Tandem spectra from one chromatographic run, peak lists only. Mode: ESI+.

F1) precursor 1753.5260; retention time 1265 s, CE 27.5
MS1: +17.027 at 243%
top: 170.1135	183.9494	216.6103	280.2073	390.1341	403.5324	675.9879	685.1132	756.7089	1293.5763	1511.1571	1530.0433
high: 121.6158	150.1072	175.3369	178.2780

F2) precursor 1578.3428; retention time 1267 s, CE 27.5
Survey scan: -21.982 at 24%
top: 881.7601
mid: 577.5231	599.5037	603.5380	625.5181
low: 144.4240	164.3084	181.5746	222.8976	231.9974	351.2310	423.9028	545.2063	719.5801	867.7503	881.6160	941.8625	1125.2197

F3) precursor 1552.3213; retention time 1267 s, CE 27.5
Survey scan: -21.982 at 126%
top: 855.7456
mid: 373.9283	573.4894	599.5034
low: 165.2263	182.9645	254.9809	280.9969	458.7477

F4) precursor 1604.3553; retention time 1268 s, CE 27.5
top: 907.7777	908.7793
high: 625.5211
mid: 125.5983	138.5801	157.5013	188.3595	251.8279	494.9800	502.2672	603.5349	1534.8250
low: 119.1569

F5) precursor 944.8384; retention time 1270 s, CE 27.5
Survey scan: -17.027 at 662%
top: 91.9482	91.9547
high: 109.1010	122.0372	446.2233	518.9753	573.1926

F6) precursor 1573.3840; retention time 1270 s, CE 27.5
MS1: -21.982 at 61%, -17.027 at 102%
top: 577.5190	603.5296	809.3973	821.5413
high: 120.0423	147.7896	175.9237	197.0554	237.9370	245.0418	290.0437	871.5160

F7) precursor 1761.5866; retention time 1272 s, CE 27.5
top: 577.5192	603.5358	750.3794	1697.0406
high: 142.5878	147.3523	249.0968	334.9915

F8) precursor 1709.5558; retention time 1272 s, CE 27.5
top: 208.8451	217.7302	218.3017	496.7688	577.5164	578.5237
high: 120.2361	137.2936

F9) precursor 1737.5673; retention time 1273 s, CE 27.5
top: 304.5644	350.0571	374.7973	578.5293	812.3345	1354.1083
high: 132.9068	146.5836	244.0958

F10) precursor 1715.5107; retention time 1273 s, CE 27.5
top: 727.2816	881.7606	1669.9456
high: 125.3282	135.7145	183.4076	187.2790	224.6871	227.2368	227.9614	268.2899	286.0820	292.6181	386.2317

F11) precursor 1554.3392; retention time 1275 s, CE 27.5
top: 881.7595
mid: 301.8152	599.5084	606.5637	625.5178	818.0927
low: 158.9356	161.0452

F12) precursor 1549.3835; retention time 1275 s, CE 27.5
top: 577.5204	578.5227
high: 563.7581	603.5386	1501.3964
mid: 112.8465	123.5475	135.1181	149.1318	229.2760	231.2773	323.0410

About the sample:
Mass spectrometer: Thermo Q Exactive Orbitrap
Run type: pooled QC
Sample: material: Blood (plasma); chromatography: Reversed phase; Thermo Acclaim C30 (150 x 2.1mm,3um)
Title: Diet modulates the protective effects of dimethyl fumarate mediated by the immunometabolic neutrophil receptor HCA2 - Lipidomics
